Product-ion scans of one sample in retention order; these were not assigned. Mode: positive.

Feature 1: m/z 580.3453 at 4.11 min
BEGIN PEAKS
> 87.0381 4
> 89.0547 23
> 131.0669 13
> 133.0821 100
> 134.0858 8
> 144.0732 12
> 166.0865 25
> 175.0951 7
> 177.1094 60
> 178.1110 13
> 188.0994 20
> 210.1112 10
> 221.1339 30
> 222.1386 5
> 232.1258 10
> 239.1443 12
> 254.1404 8
> 265.1359 5
> 267.1543 10
> 283.1719 35
> 284.1780 6
> 309.1863 8
> 327.2018 8
> 337.1022 25
> 338.1117 6
> 353.2206 6
> 366.1331 5
> 571.3333 8
END PEAKS

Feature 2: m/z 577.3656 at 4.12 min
BEGIN PEAKS
> 87.0387 6
> 89.0547 19
> 124.0745 5
> 133.0821 100
> 134.0856 8
> 144.0724 7
> 146.0908 5
> 155.0972 5
> 166.0853 15
> 175.0940 7
> 177.1079 62
> 188.0991 10
> 199.1224 10
> 210.1133 6
> 221.1357 20
> 232.1248 6
> 233.0755 5
> 239.1473 7
> 265.1627 10
> 283.1721 17
> 309.1876 6
> 327.1988 6
> 337.1033 25
> 365.1337 93
> 366.1376 25
> 367.1400 7
> 571.3316 6
> 577.3647 5
END PEAKS

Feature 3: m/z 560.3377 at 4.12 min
BEGIN PEAKS
> 80.0503 7
> 89.0553 34
> 102.0608 7
> 117.0862 9
> 133.0813 100
> 134.0830 7
> 144.0821 7
> 155.0962 18
> 168.1030 8
> 175.0909 7
> 176.0927 14
> 177.1078 44
> 178.1162 7
> 199.1234 15
> 214.1247 7
> 221.1356 32
> 266.0530 10
> 283.1732 19
> 319.0946 8
> 337.1026 31
> 349.1955 8
> 351.1274 7
> 358.1856 7
> 405.1379 9
> 515.1512 13
> 549.3257 8
> 551.2915 8
> 557.3002 8
END PEAKS

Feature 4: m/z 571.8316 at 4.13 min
BEGIN PEAKS
> 89.0556 11
> 124.0774 5
> 131.0655 4
> 133.0825 40
> 134.0840 3
> 144.0755 4
> 155.1006 3
> 164.1019 5
> 175.0983 3
> 177.1102 28
> 178.1108 3
> 184.0748 3
> 199.1241 4
> 219.1171 3
> 221.1333 12
> 223.1437 4
> 233.0748 4
> 283.1743 10
> 327.1985 3
> 328.1266 3
> 337.1035 12
> 349.1740 3
> 365.1335 100
> 366.1411 3
> 397.2433 4
> 399.0755 3
> 569.3084 4
> 571.8353 5
END PEAKS

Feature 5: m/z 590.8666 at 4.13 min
BEGIN PEAKS
> 89.0520 13
> 90.0580 9
> 102.0602 6
> 117.0880 8
> 133.0828 100
> 134.0834 11
> 164.0989 6
> 166.0840 14
> 175.0920 6
> 177.1079 63
> 181.0782 6
> 221.1355 17
> 223.1538 8
> 266.1642 6
> 277.1014 11
> 277.1435 6
> 283.1723 10
> 303.0804 6
> 337.1021 64
> 346.1277 6
> 353.2163 7
> 365.1343 38
> 371.2288 7
> 441.1281 6
> 484.7109 6
> 515.1578 7
> 568.2853 6
> 588.3168 7
END PEAKS

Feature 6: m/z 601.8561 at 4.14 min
BEGIN PEAKS
> 87.0388 4
> 89.0551 36
> 102.0627 4
> 131.0676 4
> 133.0821 100
> 134.0841 5
> 144.0725 14
> 155.0946 6
> 166.0864 15
> 175.0936 9
> 177.1090 63
> 178.1126 7
> 188.1007 8
> 199.1210 10
> 210.1127 9
> 221.1361 17
> 232.1245 5
> 239.1453 5
> 265.1594 11
> 283.1740 20
> 287.1376 4
> 309.1908 7
> 327.1971 8
> 337.1006 9
> 365.1360 14
> 590.8685 5
> 593.3428 5
> 593.8458 4
END PEAKS

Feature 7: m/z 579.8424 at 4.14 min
BEGIN PEAKS
> 89.0535 28
> 117.0882 8
> 124.0740 20
> 133.0815 100
> 135.0974 7
> 155.0928 15
> 164.1000 7
> 166.0857 12
> 175.0933 15
> 177.1084 71
> 178.1111 10
> 188.0968 6
> 199.1233 8
> 210.1156 6
> 221.1317 19
> 263.0845 26
> 263.1170 8
> 264.0860 8
> 265.1401 9
> 267.1203 12
> 267.1546 15
> 283.1726 31
> 309.1956 8
> 337.1024 84
> 338.1056 11
> 365.1303 17
> 366.1359 9
> 367.1411 9
END PEAKS

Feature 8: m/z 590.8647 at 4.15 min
BEGIN PEAKS
> 87.0389 8
> 89.0557 21
> 124.0795 6
> 131.0654 9
> 133.0824 100
> 134.0840 10
> 146.0898 8
> 166.0846 5
> 177.1084 49
> 178.1111 5
> 188.1012 8
> 221.1343 23
> 245.1343 4
> 265.1574 16
> 277.1020 12
> 277.1368 6
> 279.1538 7
> 283.1757 8
> 309.1864 5
> 327.1945 7
> 337.1016 22
> 353.2032 5
> 363.1386 6
> 365.1299 18
> 366.1404 8
> 397.2372 7
> 503.2998 5
> 589.3076 5
END PEAKS

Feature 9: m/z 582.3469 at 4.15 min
BEGIN PEAKS
> 89.0539 34
> 102.0635 16
> 124.0771 18
> 131.0590 7
> 133.0824 100
> 134.0848 12
> 155.0952 8
> 166.0833 9
> 175.0925 22
> 177.1094 49
> 188.1021 12
> 195.1162 7
> 199.1228 13
> 221.1373 39
> 265.1314 12
> 266.1925 7
> 267.1530 36
> 283.1721 24
> 285.1147 7
> 327.2282 6
> 337.1035 38
> 338.1087 17
> 371.0914 7
> 435.2240 6
> 568.3051 8
> 578.8151 8
> 579.3109 8
> 579.8273 16
END PEAKS

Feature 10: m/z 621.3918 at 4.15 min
BEGIN PEAKS
> 89.0557 19
> 102.0611 16
> 117.0810 11
> 133.0828 100
> 134.0868 14
> 144.0710 19
> 146.0872 10
> 175.0935 10
> 177.1095 94
> 178.1044 11
> 186.1163 18
> 210.1230 10
> 221.1367 23
> 225.0737 10
> 233.0779 16
> 277.0972 19
> 283.1739 27
> 305.1335 52
> 307.1479 10
> 307.1864 12
> 309.1325 12
> 311.2101 14
> 337.1042 15
> 365.1335 45
> 366.1342 11
> 393.1984 12
> 441.2640 10
> 612.8760 21
END PEAKS

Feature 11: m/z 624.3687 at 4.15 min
BEGIN PEAKS
> 89.0551 18
> 123.0717 8
> 124.0749 8
> 133.0822 100
> 166.0853 15
> 177.1084 70
> 178.1111 9
> 183.0639 10
> 200.0780 9
> 208.1327 8
> 221.1355 29
> 243.1464 14
> 280.1660 10
> 283.1685 15
> 307.1494 9
> 309.1628 11
> 327.1970 15
> 337.1024 34
> 345.1414 9
> 349.1825 9
> 365.1279 10
> 411.1418 9
> 462.7055 8
> 505.1448 8
> 559.5955 8
> 615.3543 13
> 621.3838 9
> 622.0390 15
END PEAKS

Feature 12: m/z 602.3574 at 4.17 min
BEGIN PEAKS
> 89.0549 27
> 133.0824 100
> 133.1074 6
> 134.0840 15
> 135.0886 5
> 146.0881 6
> 155.0945 5
> 166.0867 13
> 175.0910 17
> 177.1085 70
> 178.1138 8
> 188.0998 21
> 210.1146 8
> 212.1302 8
> 219.1179 8
> 221.1348 34
> 222.1374 6
> 239.1483 11
> 261.1051 9
> 265.1629 8
> 283.1720 20
> 305.1520 6
> 309.1919 13
> 327.2007 9
> 337.1014 22
> 365.1378 22
> 391.1869 5
> 593.3276 7
END PEAKS

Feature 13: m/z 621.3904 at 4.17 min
BEGIN PEAKS
> 89.0549 33
> 117.0866 7
> 133.0815 100
> 144.0748 10
> 166.0875 17
> 175.0932 12
> 177.1089 86
> 178.1110 7
> 188.1020 11
> 219.1183 7
> 221.1345 38
> 222.1389 9
> 232.1239 10
> 239.1496 10
> 265.1648 10
> 276.1553 7
> 277.1028 38
> 283.1725 24
> 309.1834 9
> 327.1975 9
> 337.1020 18
> 353.2148 11
> 365.1323 13
> 397.2386 9
> 612.8810 9
> 613.3796 7
> 615.3569 9
> 621.3944 16
END PEAKS

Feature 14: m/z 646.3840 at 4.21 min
BEGIN PEAKS
> 89.0540 12
> 102.0648 6
> 117.0906 9
> 133.0820 100
> 134.0869 6
> 144.0743 10
> 149.0562 46
> 166.0857 10
> 175.0968 8
> 177.1084 83
> 178.1115 14
> 188.0985 15
> 199.1234 10
> 210.1138 11
> 221.1348 21
> 232.1266 6
> 239.1451 6
> 265.1635 7
> 276.1477 8
> 283.1726 31
> 284.1773 7
> 309.1877 18
> 315.1184 18
> 327.1940 9
> 337.1037 42
> 353.2125 6
> 365.1314 9
> 644.4696 6
END PEAKS

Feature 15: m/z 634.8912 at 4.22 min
BEGIN PEAKS
> 89.0550 19
> 133.0803 60
> 175.0921 13
> 177.1084 100
> 178.1173 11
> 210.1136 10
> 217.0810 9
> 221.1353 24
> 239.1521 12
> 265.1612 14
> 271.1398 9
> 279.1728 11
> 283.1732 38
> 291.1579 10
> 293.1708 10
> 319.1598 52
> 323.1419 11
> 337.1036 21
> 338.1072 10
> 349.1877 13
> 363.2615 9
> 365.1404 23
> 371.2264 10
> 374.0983 11
> 395.1925 12
> 476.6545 9
> 494.1371 9
> 548.1205 11
END PEAKS

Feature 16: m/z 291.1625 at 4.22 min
BEGIN PEAKS
> 81.0655 6
> 105.0377 5
> 106.0697 10
> 111.0766 4
> 124.0716 4
> 140.0560 5
> 144.0137 5
> 148.1192 5
> 155.0363 9
> 161.0432 4
> 172.0858 4
> 175.0787 23
> 178.9965 7
> 191.0559 13
> 193.0908 100
> 194.0877 17
> 195.0848 18
> 199.0444 4
> 207.0790 5
> 209.0663 23
> 215.0162 10
> 223.0717 5
> 227.0913 4
> 231.1045 11
> 233.0979 5
> 237.1320 8
> 273.1488 8
> 274.1543 4
END PEAKS

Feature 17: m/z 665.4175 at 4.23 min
BEGIN PEAKS
> 89.0547 17
> 117.0867 7
> 131.0650 12
> 133.0824 100
> 134.0846 8
> 144.0718 5
> 155.0959 8
> 166.0851 11
> 175.0945 14
> 177.1091 72
> 178.1124 7
> 188.1023 11
> 199.1189 8
> 219.1201 5
> 221.1358 22
> 232.1238 11
> 239.1455 6
> 283.1712 16
> 309.1837 8
> 327.2007 5
> 337.1033 10
> 349.1563 5
> 349.1933 16
> 353.2113 8
> 365.1320 6
> 366.1368 6
> 657.4061 5
> 665.4182 10
END PEAKS

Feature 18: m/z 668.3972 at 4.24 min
BEGIN PEAKS
> 89.0548 20
> 95.0447 6
> 133.0815 100
> 134.0858 10
> 159.0974 9
> 166.0861 10
> 175.0932 8
> 176.0945 11
> 177.1083 80
> 178.1095 7
> 188.0978 10
> 210.1133 15
> 221.1370 30
> 232.1292 6
> 233.0737 7
> 265.1640 8
> 283.1731 13
> 325.1254 9
> 327.1991 7
> 337.1006 13
> 351.1956 9
> 353.2139 7
> 365.1361 12
> 366.1424 7
> 397.2433 7
> 659.3860 11
> 665.4218 16
> 668.3936 17
END PEAKS

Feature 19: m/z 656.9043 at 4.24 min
BEGIN PEAKS
> 89.0574 9
> 131.0662 8
> 133.0820 100
> 134.0867 7
> 146.0930 7
> 175.0910 13
> 177.1085 43
> 181.0480 11
> 199.1269 5
> 221.1375 20
> 222.1446 9
> 251.1534 5
> 279.1359 7
> 283.1766 5
> 337.1009 37
> 338.1073 29
> 339.1122 13
> 339.1839 6
> 341.1492 18
> 342.1439 7
> 353.2062 5
> 357.1451 6
> 371.2252 9
> 486.4971 6
> 553.5047 6
> 637.6726 5
> 654.3180 7
> 655.2434 7
END PEAKS

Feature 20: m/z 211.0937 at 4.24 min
BEGIN PEAKS
> 77.0321 6
> 81.0661 7
> 84.9553 7
> 95.0445 13
> 105.0294 100
> 106.0338 8
> 115.0490 6
> 123.0724 7
> 129.9888 5
> 134.0020 7
> 141.0152 7
> 145.0582 6
> 149.0503 10
> 150.9638 8
> 155.0341 6
> 157.0579 5
> 183.0909 5
> 190.9607 6
> 197.0094 9
> 199.0472 14
> 202.0068 7
> 209.0686 10
END PEAKS

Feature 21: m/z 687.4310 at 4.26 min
BEGIN PEAKS
> 89.0547 22
> 131.0656 19
> 133.0822 100
> 144.0722 11
> 155.0939 7
> 177.1091 88
> 181.0444 6
> 188.0978 10
> 199.1216 6
> 210.1150 11
> 221.1353 44
> 230.1531 6
> 238.1616 6
> 239.1405 8
> 276.1538 6
> 282.1866 6
> 283.1690 19
> 309.1863 8
> 318.1946 7
> 327.1964 7
> 353.2104 11
> 371.2188 6
> 441.2662 6
> 615.3690 6
> 670.4035 7
> 678.9156 7
> 679.4144 15
> 687.4272 14
END PEAKS

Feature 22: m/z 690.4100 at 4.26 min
BEGIN PEAKS
> 89.0532 21
> 117.0867 8
> 131.0658 15
> 133.0822 100
> 144.0727 8
> 155.0925 19
> 166.0904 9
> 177.1079 42
> 181.0456 20
> 188.1000 8
> 199.0601 7
> 199.1207 10
> 221.1379 23
> 232.1272 10
> 239.1419 9
> 243.1476 7
> 283.1729 10
> 309.1910 8
> 327.1974 15
> 343.1004 13
> 351.2117 11
> 353.2145 8
> 375.2018 7
> 397.2317 7
> 412.2181 7
> 681.3951 10
> 687.9266 8
> 690.4116 24
END PEAKS

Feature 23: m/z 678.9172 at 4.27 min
BEGIN PEAKS
> 133.0826 4
> 177.1095 5
> 221.1355 2
> 337.1021 60
> 338.1067 12
> 339.1079 2
> 365.1340 100
> 366.1369 21
> 367.1414 4
END PEAKS

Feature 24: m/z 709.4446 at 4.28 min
BEGIN PEAKS
> 89.0554 12
> 117.0849 6
> 131.0657 4
> 133.0821 35
> 134.0852 6
> 166.0883 7
> 177.1080 31
> 201.1127 4
> 221.1367 15
> 232.1300 7
> 265.1661 7
> 283.1757 6
> 309.1917 5
> 327.1975 4
> 337.0992 5
> 353.2086 8
> 355.2256 4
> 365.1350 100
> 366.1380 25
> 371.2349 5
> 397.2407 4
> 413.2525 4
> 481.2961 4
> 500.7614 4
> 700.9411 10
> 701.4317 6
> 703.4120 11
> 709.4404 10
END PEAKS

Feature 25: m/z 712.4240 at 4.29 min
BEGIN PEAKS
> 87.0390 22
> 89.0563 62
> 115.0695 9
> 117.0878 27
> 133.0827 100
> 134.0816 10
> 166.0894 33
> 177.1092 72
> 178.1124 28
> 208.1488 10
> 210.1106 10
> 221.1378 47
> 232.1250 22
> 237.1312 12
> 283.1856 19
> 309.1884 17
> 337.1076 25
> 365.1334 20
> 366.1416 24
> 397.2053 12
> 397.2357 15
> 399.1056 18
> 479.2425 10
> 657.3632 12
> 700.9404 10
> 709.4434 12
> 709.9645 10
> 712.4308 27
END PEAKS

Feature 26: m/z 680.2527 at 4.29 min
BEGIN PEAKS
> 337.1035 53
> 338.1040 10
> 365.1351 100
> 366.1373 24
> 367.1460 3
END PEAKS

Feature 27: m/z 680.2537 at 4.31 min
BEGIN PEAKS
> 337.1024 56
> 338.1057 10
> 339.1065 3
> 365.1339 100
> 365.1962 3
> 366.1367 28
> 367.1379 5
END PEAKS

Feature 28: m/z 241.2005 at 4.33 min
BEGIN PEAKS
> 81.0659 18
> 84.0770 8
> 85.0603 7
> 91.0491 7
> 93.0620 9
> 95.0816 9
> 105.0259 7
> 109.0600 14
> 117.0670 8
> 121.0266 11
> 123.0046 6
> 123.1135 34
> 124.0983 7
> 124.1182 8
> 129.0671 7
> 131.0793 9
> 133.0977 100
> 139.1070 8
> 140.1086 7
> 144.0991 6
> 149.0582 8
> 150.0645 7
> 173.1277 25
> 183.0888 10
> 193.0953 7
> 199.0370 8
> 203.1234 6
> 207.1408 8
END PEAKS

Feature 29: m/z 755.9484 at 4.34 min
BEGIN PEAKS
> 89.0556 23
> 117.0865 12
> 133.0816 100
> 177.1062 43
> 188.0979 26
> 211.0918 10
> 254.1440 17
> 283.1736 18
> 287.1515 9
> 292.1870 9
> 337.1015 24
> 339.1409 9
> 365.1414 12
> 396.2193 9
> 397.2383 20
> 419.2204 10
> 424.2547 10
> 439.2584 10
> 445.2355 34
> 509.2502 9
> 573.3248 9
> 597.2534 10
> 603.3585 9
> 665.7118 11
> 744.9612 16
> 747.4539 15
> 752.3806 12
> 753.4693 11
END PEAKS

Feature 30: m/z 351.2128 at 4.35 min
BEGIN PEAKS
> 94.0675 4
> 98.0912 3
> 100.0797 3
> 105.0277 4
> 107.0457 7
> 119.0124 3
> 126.0372 5
> 132.0778 4
> 181.0360 4
> 193.0489 5
> 203.0656 3
> 214.1069 5
> 215.0221 12
> 215.1222 7
> 226.0480 5
> 228.0820 4
> 229.1293 12
> 240.1138 3
> 247.0872 3
> 257.1247 21
> 258.1265 11
> 264.9376 3
> 266.1314 3
> 285.0621 3
> 286.1235 3
> 319.1570 5
> 333.2051 8
> 351.2108 100
END PEAKS

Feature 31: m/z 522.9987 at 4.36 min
BEGIN PEAKS
> 89.0544 27
> 124.0802 10
> 133.0824 93
> 155.0938 23
> 175.0954 13
> 176.0721 10
> 177.1085 79
> 188.1022 17
> 192.0715 10
> 221.1345 30
> 248.0915 12
> 283.1733 12
> 284.1820 11
> 299.1340 11
> 317.0885 13
> 319.2401 18
> 327.1961 21
> 337.1010 100
> 338.1093 16
> 365.1288 13
> 399.1688 10
> 416.1405 12
> 465.0736 10
> 470.2920 10
> 491.2016 11
> 521.2027 18
> 521.2542 10
> 521.3203 18
END PEAKS

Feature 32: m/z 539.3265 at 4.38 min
BEGIN PEAKS
> 89.0541 25
> 90.0595 12
> 124.0773 17
> 133.0826 100
> 144.0732 16
> 155.0923 10
> 163.0718 10
> 166.0846 23
> 177.1089 58
> 178.1118 10
> 181.0401 13
> 188.0958 16
> 195.1239 15
> 210.1145 11
> 219.1189 13
> 221.1346 27
> 223.1386 14
> 231.1066 13
> 239.1402 10
> 265.1572 14
> 283.1727 21
> 287.1328 10
> 315.1951 10
> 331.1696 10
> 337.0998 34
> 438.2381 11
> 525.2889 13
> 537.3025 19
END PEAKS

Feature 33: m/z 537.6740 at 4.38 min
BEGIN PEAKS
> 87.0375 13
> 89.0573 20
> 95.0456 9
> 131.0649 16
> 133.0813 100
> 134.0829 9
> 163.0740 10
> 166.0838 18
> 177.1101 59
> 188.0973 9
> 189.1241 10
> 221.1344 38
> 232.1237 17
> 239.1450 12
> 277.1323 10
> 283.1701 25
> 309.1301 10
> 337.1019 67
> 338.1072 20
> 393.2082 9
> 411.2467 10
> 483.2679 9
> 498.2786 9
> 518.2560 11
> 519.1615 9
> 535.3001 11
> 535.3721 14
> 535.6254 9
END PEAKS

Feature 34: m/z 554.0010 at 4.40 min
BEGIN PEAKS
> 89.0545 25
> 102.0634 6
> 117.0850 6
> 133.0813 100
> 134.0884 9
> 144.0729 10
> 146.0875 11
> 159.0958 7
> 166.0848 20
> 175.0934 6
> 177.1077 66
> 178.1125 15
> 194.1420 6
> 199.1248 14
> 210.1099 9
> 221.1367 18
> 283.1720 34
> 327.1970 6
> 337.1063 17
> 347.1756 9
> 365.1294 8
> 371.2294 11
> 378.2107 6
> 397.2404 6
> 437.2166 6
> 469.0403 7
> 526.5693 7
> 552.3221 8
END PEAKS

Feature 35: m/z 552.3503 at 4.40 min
BEGIN PEAKS
> 87.0393 11
> 89.0537 28
> 103.0380 9
> 131.0684 11
> 133.0816 100
> 144.0730 28
> 177.1090 80
> 188.1000 23
> 221.1365 40
> 224.1367 9
> 226.0931 10
> 237.1041 12
> 238.1156 9
> 280.1501 10
> 283.1737 29
> 317.1537 10
> 337.1047 49
> 338.1029 26
> 339.1053 26
> 339.1823 11
> 349.1881 14
> 364.2084 9
> 365.1336 18
> 437.2339 9
> 476.7544 10
> 481.2447 11
> 529.3522 9
> 549.1680 10
END PEAKS

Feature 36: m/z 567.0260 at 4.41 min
BEGIN PEAKS
> 89.0548 18
> 111.0570 6
> 124.0761 5
> 133.0833 100
> 164.0984 7
> 165.0511 6
> 177.1095 57
> 178.1124 13
> 184.0702 6
> 188.1015 15
> 221.1352 32
> 222.1350 8
> 232.1243 6
> 239.1456 6
> 243.1411 6
> 265.1574 7
> 281.1313 5
> 283.1729 22
> 287.1466 6
> 309.1909 7
> 337.1002 57
> 338.1054 20
> 339.1064 6
> 365.1357 7
> 393.2113 7
> 490.2375 5
> 565.3808 7
> 565.4167 17
END PEAKS

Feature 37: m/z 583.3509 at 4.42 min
BEGIN PEAKS
> 89.0539 41
> 102.0629 7
> 117.0852 7
> 124.0794 5
> 131.0667 10
> 133.0815 100
> 134.0843 9
> 144.0715 20
> 146.0931 8
> 166.0877 19
> 168.1001 6
> 175.0950 8
> 176.0999 6
> 177.1083 60
> 178.1108 9
> 188.0973 6
> 210.1139 6
> 221.1373 24
> 239.1418 6
> 267.1529 27
> 283.1718 23
> 337.1017 29
> 343.1631 7
> 365.1348 8
> 397.2321 6
> 429.1321 6
> 581.3226 8
> 581.3714 11
END PEAKS

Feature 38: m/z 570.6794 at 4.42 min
BEGIN PEAKS
> 87.0438 11
> 89.0550 39
> 102.0807 11
> 125.0790 11
> 131.0621 18
> 133.0818 100
> 134.0845 29
> 163.0710 12
> 166.0827 13
> 175.0925 14
> 177.1059 93
> 194.0522 10
> 219.1189 15
> 221.1336 21
> 243.1183 15
> 283.1648 27
> 287.1604 15
> 327.1962 11
> 332.2315 11
> 337.1027 43
> 355.1693 10
> 365.1328 35
> 371.2254 10
> 435.2221 12
> 499.2978 14
> 504.8042 11
> 567.3478 10
> 568.3805 10
END PEAKS

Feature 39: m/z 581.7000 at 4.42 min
BEGIN PEAKS
> 89.0549 22
> 102.0613 7
> 133.0813 100
> 161.1177 8
> 164.1001 7
> 166.0849 17
> 175.0933 9
> 177.1083 69
> 199.0956 8
> 221.1356 34
> 265.1614 10
> 267.1195 13
> 267.1551 33
> 268.1569 12
> 283.1724 27
> 287.1554 7
> 307.8542 7
> 311.1989 9
> 327.2013 10
> 336.6695 7
> 337.1005 55
> 353.2150 11
> 416.1503 7
> 441.2545 7
> 450.2547 10
> 482.7605 8
> 569.3027 7
> 579.3475 16
END PEAKS

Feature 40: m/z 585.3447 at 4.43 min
BEGIN PEAKS
> 87.0384 10
> 89.0551 40
> 124.0772 20
> 133.0822 100
> 166.0843 8
> 175.0909 9
> 177.1071 49
> 179.1159 12
> 188.0998 19
> 199.1239 8
> 221.1391 12
> 283.1717 18
> 284.1732 14
> 309.1837 17
> 328.2000 7
> 333.2068 7
> 337.1039 24
> 338.0982 8
> 340.1643 7
> 343.1628 93
> 353.2206 8
> 464.2117 11
> 465.2155 16
> 466.2401 7
> 467.2343 8
> 499.2529 7
> 557.8087 7
> 583.3827 7
END PEAKS

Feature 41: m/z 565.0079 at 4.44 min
BEGIN PEAKS
> 87.0392 11
> 89.0549 19
> 122.0603 8
> 129.1009 9
> 133.0811 32
> 142.0899 10
> 177.1073 46
> 189.1095 8
> 212.1563 10
> 221.1298 22
> 222.1403 12
> 251.1284 11
> 251.1611 8
> 253.1399 11
> 267.1601 8
> 282.0749 8
> 283.1764 15
> 289.1464 8
> 337.1002 100
> 338.1028 25
> 365.1314 13
> 430.2350 10
> 490.2122 8
> 495.3213 8
> 504.3186 8
> 547.4161 10
> 562.3379 11
> 563.2461 10
END PEAKS

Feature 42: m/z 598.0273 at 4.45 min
BEGIN PEAKS
> 89.0542 12
> 131.0653 15
> 133.0820 100
> 134.0889 13
> 144.0741 11
> 166.0877 15
> 175.0906 9
> 177.1085 75
> 184.0706 45
> 186.1269 9
> 221.1347 32
> 254.1390 12
> 265.1689 9
> 283.1706 24
> 295.1852 8
> 327.1961 9
> 337.1006 22
> 346.1669 8
> 353.2086 10
> 365.1356 9
> 371.2172 9
> 391.1879 7
> 393.2057 8
> 399.0820 8
> 407.0491 9
> 529.3071 8
> 595.0050 8
> 595.3403 12
END PEAKS

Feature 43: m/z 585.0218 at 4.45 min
BEGIN PEAKS
> 124.0799 3
> 133.0816 23
> 159.0914 2
> 166.0856 4
> 177.1084 18
> 178.1124 3
> 203.1226 2
> 239.1483 3
> 255.1529 2
> 267.1561 3
> 283.1743 3
> 309.1845 5
> 337.1036 5
> 338.1062 5
> 343.1622 100
> 344.1620 3
> 365.1455 2
> 373.1216 3
> 396.2592 2
> 400.2836 2
> 416.1967 2
> 428.1695 2
> 464.2144 11
> 465.2223 7
> 466.2300 8
> 467.2348 6
> 475.2483 2
> 582.3076 3
END PEAKS

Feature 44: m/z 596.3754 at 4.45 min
BEGIN PEAKS
> 89.0556 40
> 124.0712 10
> 133.0808 100
> 166.0832 14
> 177.1098 71
> 178.1104 12
> 184.0695 37
> 221.1359 25
> 232.1271 12
> 239.1511 10
> 243.1484 11
> 282.1729 10
> 283.1716 44
> 337.1021 23
> 338.1071 12
> 343.1663 16
> 344.1688 56
> 345.1707 71
> 353.2101 17
> 365.1360 13
> 393.2232 10
> 397.2368 10
> 468.2348 19
> 469.2415 16
> 592.3201 13
> 593.3226 93
> 594.3244 49
> 594.4125 10
END PEAKS

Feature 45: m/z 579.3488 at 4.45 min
BEGIN PEAKS
> 87.0377 10
> 117.0872 25
> 133.0806 100
> 133.1031 9
> 137.0897 10
> 155.0943 10
> 177.1072 42
> 239.1540 19
> 265.1344 13
> 265.1587 15
> 267.1562 86
> 283.1796 22
> 335.1719 14
> 337.1024 73
> 337.1461 12
> 338.1100 19
> 347.1843 10
> 365.1329 57
> 366.1355 72
> 367.1387 15
> 402.0893 10
> 497.4005 10
> 521.3611 10
> 523.2576 10
> 534.6636 10
> 560.5302 9
> 577.3279 14
> 577.6623 13
END PEAKS

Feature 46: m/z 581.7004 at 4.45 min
BEGIN PEAKS
> 87.0377 21
> 107.0647 10
> 133.0807 57
> 144.0685 11
> 175.0927 10
> 177.1070 24
> 178.1121 11
> 195.1360 10
> 217.1216 9
> 221.1373 19
> 234.1083 9
> 235.1267 19
> 239.1507 12
> 265.1683 22
> 267.1526 64
> 307.1538 10
> 337.1017 100
> 338.1086 31
> 338.1639 11
> 339.1084 10
> 347.1599 9
> 353.2177 10
> 365.1293 14
> 365.1693 10
> 371.2310 9
> 469.2006 9
> 579.1807 12
> 579.3466 26
END PEAKS

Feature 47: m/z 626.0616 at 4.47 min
BEGIN PEAKS
> 89.0550 31
> 117.0879 9
> 131.0654 7
> 133.0815 100
> 146.0910 13
> 166.0859 9
> 175.0871 8
> 177.1082 72
> 178.1103 11
> 199.1250 7
> 210.1125 18
> 219.1214 7
> 221.1347 24
> 232.1247 10
> 254.1383 11
> 265.1630 8
> 283.1727 20
> 298.1725 8
> 309.1882 10
> 311.1157 6
> 327.1942 11
> 328.1983 6
> 337.1027 24
> 353.2105 6
> 383.1939 8
> 441.2639 10
> 623.2958 7
> 624.3564 11
END PEAKS

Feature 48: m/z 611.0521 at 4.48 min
BEGIN PEAKS
> 89.0550 32
> 124.0765 16
> 133.0819 97
> 134.0840 12
> 177.1092 100
> 188.0974 17
> 221.1366 19
> 223.1470 16
> 243.1476 17
> 267.1574 12
> 281.1526 26
> 283.1725 25
> 295.1407 14
> 299.1651 10
> 305.1543 13
> 309.1906 11
> 323.1363 11
> 325.1516 10
> 337.1044 31
> 338.1064 10
> 347.1580 13
> 365.1436 44
> 366.1465 18
> 485.2911 13
> 488.2213 10
> 538.2704 10
> 609.2298 18
> 609.2960 15
END PEAKS

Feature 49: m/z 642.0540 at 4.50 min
BEGIN PEAKS
> 89.0505 12
> 133.0829 100
> 149.0556 19
> 155.1002 16
> 166.0920 17
> 175.0925 10
> 177.1069 83
> 178.1105 16
> 188.1003 17
> 199.1210 19
> 210.1127 18
> 221.1343 37
> 233.0739 17
> 235.7888 11
> 254.1383 9
> 263.1518 16
> 265.1628 14
> 309.1854 10
> 313.1649 9
> 337.1026 10
> 344.2247 11
> 365.1323 11
> 395.2267 13
> 415.2435 10
> 416.2536 9
> 493.7968 10
> 512.2360 9
> 639.3609 11
END PEAKS

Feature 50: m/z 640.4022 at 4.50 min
BEGIN PEAKS
> 87.0397 16
> 89.0555 44
> 97.0569 7
> 117.0866 11
> 131.0663 12
> 133.0820 92
> 134.0872 10
> 144.0744 14
> 155.0966 12
> 166.0865 8
> 175.0910 15
> 177.1098 100
> 188.0995 34
> 189.0975 7
> 192.0879 8
> 195.1205 8
> 210.1130 11
> 221.1340 26
> 232.1273 15
> 265.1624 9
> 283.1711 10
> 316.1537 8
> 325.1211 8
> 325.1950 11
> 337.1013 27
> 365.1393 14
> 366.1622 9
> 617.3750 9
END PEAKS

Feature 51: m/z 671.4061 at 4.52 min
BEGIN PEAKS
> 89.0547 22
> 131.0651 7
> 133.0822 100
> 144.0712 8
> 148.0811 7
> 149.0616 9
> 163.0748 24
> 164.1031 9
> 175.0925 11
> 177.1089 54
> 188.0970 10
> 199.1211 8
> 210.1146 9
> 221.1321 20
> 232.1277 14
> 239.1471 7
> 240.1497 8
> 245.1477 7
> 265.1617 11
> 309.1891 15
> 311.1729 7
> 327.1931 8
> 343.1483 9
> 353.2108 8
> 354.1872 7
> 445.2310 7
> 485.2943 7
> 569.3105 8
END PEAKS

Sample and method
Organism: Homo sapiens
Instrument: maXis
Study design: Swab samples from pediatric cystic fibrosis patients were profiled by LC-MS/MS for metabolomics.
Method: maXis LC-MS/MS
Clinical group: pediatric cystic fibrosis
Data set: Pediatric CF samples
Keywords: Cystic fibrosis, pediatric
